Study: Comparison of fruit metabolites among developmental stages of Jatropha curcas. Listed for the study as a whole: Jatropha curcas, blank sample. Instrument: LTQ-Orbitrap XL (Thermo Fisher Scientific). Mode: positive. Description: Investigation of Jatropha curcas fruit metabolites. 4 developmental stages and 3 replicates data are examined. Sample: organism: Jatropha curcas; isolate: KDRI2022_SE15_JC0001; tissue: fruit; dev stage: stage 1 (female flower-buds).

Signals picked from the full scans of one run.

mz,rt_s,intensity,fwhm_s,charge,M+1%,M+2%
451.123,1433,9.7e4,7,1,23,-
682.161,1435,2.8e5,11,1,30,-
209.117,1435,9.4e4,13,-,-,-
331.154,1435,8.5e4,9,-,-,-
441.081,1437,1.4e5,10,1,31,-
479.118,1441,8.3e5,9,1,23,-
940.141,1442,5.2e5,17,1,47,17
289.164,1442,1.8e5,9,1,15,-
165.055,1442,1.5e5,9,-,-,-
435.128,1444,4.8e5,9,1,22,-
276.044,1444,8.5e4,13,-,-,-
428.249,1446,8.5e5,11,1,20,-
885.378,1446,2.4e5,9,1,45,-
295.102,1446,2.3e5,11,-,-,-
446.202,1446,1.3e5,11,1,31,-
411.165,1446,1.1e5,13,1,20,-
279.180,1446,1.0e5,9,-,-,-
225.088,1446,9.2e4,9,-,-,-
433.204,1446,9.0e4,7,-,-,-
411.222,1446,8.7e4,9,-,-,-
426.194,1448,1.2e5,7,-,-,-
565.134,1450,1.2e5,9,1,32,-
289.070,1452,2.3e5,11,1,24,-
451.123,1452,1.9e5,9,1,24,-
366.176,1453,2.4e5,9,1,12,-
299.076,1457,1.6e5,9,1,16,-
586.119,1457,1.2e5,9,1,22,-
127.039,1459,3.7e5,7,-,-,-
718.253,1459,1.1e5,9,-,-,-
998.111,1459,9.1e4,16,1,58,-
811.062,1461,3.3e5,12,1,43,13
145.050,1461,1.7e5,7,-,-,-
813.375,1462,8.2e5,7,1,45,10
477.154,1462,6.4e5,10,1,22,-
269.138,1462,4.4e5,10,1,17,-
348.129,1462,4.4e5,9,1,13,-
163.060,1462,4.3e5,10,1,6,-
223.073,1462,4.2e5,10,2,19,-
445.147,1462,3.8e5,10,1,18,7
407.191,1462,3.8e5,9,1,17,-
837.333,1462,3.0e5,9,1,49,9
713.286,1462,2.9e5,7,1,26,-
452.249,1462,2.9e5,9,1,21,-
271.081,1462,2.9e5,10,1,14,25
371.170,1462,2.7e5,10,1,18,-
461.110,1462,1.9e5,10,1,19,-
426.164,1462,1.8e5,9,2,34,-
637.249,1462,1.6e5,10,1,41,-
684.286,1462,1.6e5,9,1,26,-
1013.507,1462,1.4e5,10,2,140,-
434.151,1462,1.2e5,9,2,44,-
835.357,1462,1.2e5,7,-,-,-
215.084,1462,1.2e5,10,2,15,-
438.233,1462,1.1e5,9,-,-,-
231.059,1464,2.3e5,12,-,-,-
851.218,1466,9.6e4,9,1,60,-
585.123,1468,6.4e5,9,1,31,5
221.022,1468,8.2e4,9,-,-,-
207.101,1470,1.9e5,9,-,-,-
725.186,1470,1.3e5,10,1,58,-
484.267,1470,1.1e5,20,-,-,-
548.233,1470,1.0e5,9,1,34,-
138.055,1470,1.0e5,13,-,-,-
479.248,1470,8.6e4,10,-,-,-
171.149,1472,3.8e5,634,-,-,-
275.091,1472,3.1e5,10,-,-,-
185.081,1472,2.2e5,11,1,8,-
577.134,1472,1.5e5,10,1,38,-
1000.162,1474,8.3e4,15,1,43,-
182.985,1474,8.2e4,175,-,-,-
774.151,1475,4.5e5,10,1,38,11
739.114,1475,9.6e4,10,-,-,-
718.252,1475,8.8e4,15,1,38,-
813.114,1477,2.2e5,15,1,47,11
288.253,1477,1.3e5,10,-,-,-
132.004,1477,9.7e4,445,-,-,-
225.076,1479,1.8e5,11,-,-,-
401.086,1481,1.7e5,10,1,20,-
439.069,1481,1.2e5,11,1,22,-
665.134,1483,3.2e5,9,1,35,9
647.124,1483,2.0e5,11,1,26,-
323.106,1483,9.8e4,10,-,-,-
593.280,1483,8.4e4,9,-,-,-
373.149,1487,1.2e5,17,1,18,-
275.091,1489,7.6e5,9,1,14,-
323.222,1489,6.4e5,9,1,16,-
435.128,1489,2.4e5,9,1,24,-
617.114,1490,3.5e5,9,1,33,-
739.114,1490,2.1e5,9,1,40,-
320.207,1490,2.1e5,9,1,16,-
466.264,1490,1.5e5,11,1,23,-
804.162,1490,1.3e5,9,1,39,-
325.162,1492,1.3e5,9,-,-,-
433.113,1494,4.1e5,11,1,24,-
429.081,1496,2.5e5,9,1,18,-
753.093,1496,2.1e5,13,1,36,-
940.141,1496,9.1e4,11,1,41,-
570.340,1498,1.8e5,13,1,26,-
459.295,1498,1.1e5,9,-,-,-
400.139,1500,1.3e5,7,-,-,-
319.045,1500,1.3e5,11,1,17,-
262.180,1502,2.0e5,9,1,18,-
410.193,1504,2.2e5,9,-,-,-
488.240,1504,1.1e5,15,-,-,-
110.020,1504,8.3e4,213,-,-,-
369.133,1504,8.3e4,8,-,-,-
491.285,1505,9.5e4,11,1,27,-
435.128,1509,2.6e5,9,1,26,-
439.069,1509,1.6e5,9,1,22,-
273.075,1509,1.5e5,11,1,20,-
417.118,1509,1.0e5,9,1,17,-
517.264,1511,2.1e5,9,1,30,-
613.155,1516,1.8e5,9,1,32,-
535.217,1516,1.5e5,19,-,-,-
343.154,1518,3.8e5,9,1,22,-
209.117,1518,3.5e5,9,1,10,-
245.138,1518,1.6e5,9,-,-,-
582.254,1518,1.1e5,9,1,33,-
401.253,1520,5.0e5,10,1,25,-
239.200,1520,4.9e5,10,1,16,-
285.169,1520,3.6e5,11,1,16,-
441.245,1520,1.8e5,10,1,29,-
443.222,1520,1.5e5,10,1,24,-
465.211,1520,1.0e5,9,1,25,-
320.206,1520,9.9e4,10,1,18,-
221.190,1522,4.1e5,11,1,20,-
143.107,1522,3.4e5,10,1,9,-
563.154,1522,1.6e5,10,1,38,-
383.242,1522,9.1e4,10,1,23,-
580.332,1524,2.0e5,8,1,26,-
153.127,1528,3.0e5,8,-,-,-
605.280,1528,1.3e5,8,-,-,-
507.316,1528,1.1e5,10,1,32,-
499.214,1530,3.6e5,12,1,24,-
307.102,1530,2.9e5,14,1,11,-
834.172,1530,2.8e5,10,1,41,9
993.193,1530,1.2e5,33,1,45,-
459.222,1530,1.1e5,10,1,26,-
258.093,1530,1.0e5,10,-,-,-
515.188,1530,9.9e4,8,-,-,-
813.114,1532,1.8e5,12,1,38,-
447.092,1538,5.6e5,8,1,22,-
211.133,1542,1.6e5,13,1,15,-
285.159,1542,8.3e4,9,-,-,-
295.102,1544,3.2e5,15,1,12,-
647.269,1544,2.8e5,10,1,35,-
471.220,1544,1.8e5,11,1,31,-
137.132,1544,1.2e5,17,-,-,-
244.096,1544,1.1e5,13,-,-,-
914.495,1544,1.0e5,8,-,-,-
664.296,1544,8.8e4,8,-,-,-
487.194,1544,8.1e4,11,-,-,-
632.284,1545,2.9e5,9,1,27,-
498.190,1545,1.3e5,11,-,-,-
539.285,1545,1.3e5,9,1,27,-
765.129,1545,1.1e5,11,1,29,-
347.185,1547,5.9e5,9,1,18,-
193.122,1547,9.2e4,13,-,-,-
577.285,1549,1.1e5,9,-,-,-
364.211,1549,1.1e5,11,1,22,-
107.070,1551,4.4e5,7,-,-,-
208.191,1551,8.6e4,17,-,-,-
433.113,1553,3.9e5,13,1,22,-
180.159,1553,3.7e5,11,1,8,-
185.115,1553,2.1e5,15,1,9,-
689.113,1555,4.6e5,9,1,34,-
293.547,1555,1.4e5,11,2,27,-
299.076,1555,1.0e5,11,-,-,-
524.140,1557,7.1e5,13,1,25,3
391.196,1557,4.0e5,9,1,17,-
426.233,1557,2.9e5,9,1,20,-
1030.246,1557,2.7e5,9,1,60,21
507.113,1557,2.0e5,13,1,23,-
301.533,1557,9.2e4,13,2,42,-
486.226,1560,9.1e4,19,1,38,-
370.258,1562,2.6e5,13,1,20,-
177.034,1564,2.0e5,49,-,-,-
655.165,1564,1.2e5,12,1,45,-
419.264,1566,3.0e5,10,1,28,-
221.190,1566,1.8e5,10,1,12,-
401.253,1566,1.5e5,8,1,21,-
239.200,1566,1.1e5,10,-,-,-
436.290,1566,9.9e4,10,-,-,-
295.102,1570,2.3e5,11,1,10,-
300.163,1570,1.7e5,10,1,15,-
471.220,1570,1.3e5,11,1,21,-
137.132,1570,1.3e5,13,-,-,-
244.096,1570,1.2e5,13,2,24,-
163.112,1570,8.7e4,11,-,-,-
538.285,1572,1.6e5,15,1,29,-
342.263,1574,1.1e5,11,1,23,-
209.153,1574,9.4e4,15,-,-,-
309.206,1576,1.7e5,26,1,21,-
640.317,1577,1.6e5,11,1,32,-
307.102,1577,1.0e5,15,-,-,-
442.264,1577,8.8e4,8,-,-,-
227.164,1579,1.5e5,11,1,14,-
569.128,1581,2.2e5,11,1,25,-
508.311,1581,1.0e5,11,1,33,-
211.133,1581,9.3e4,11,-,-,-
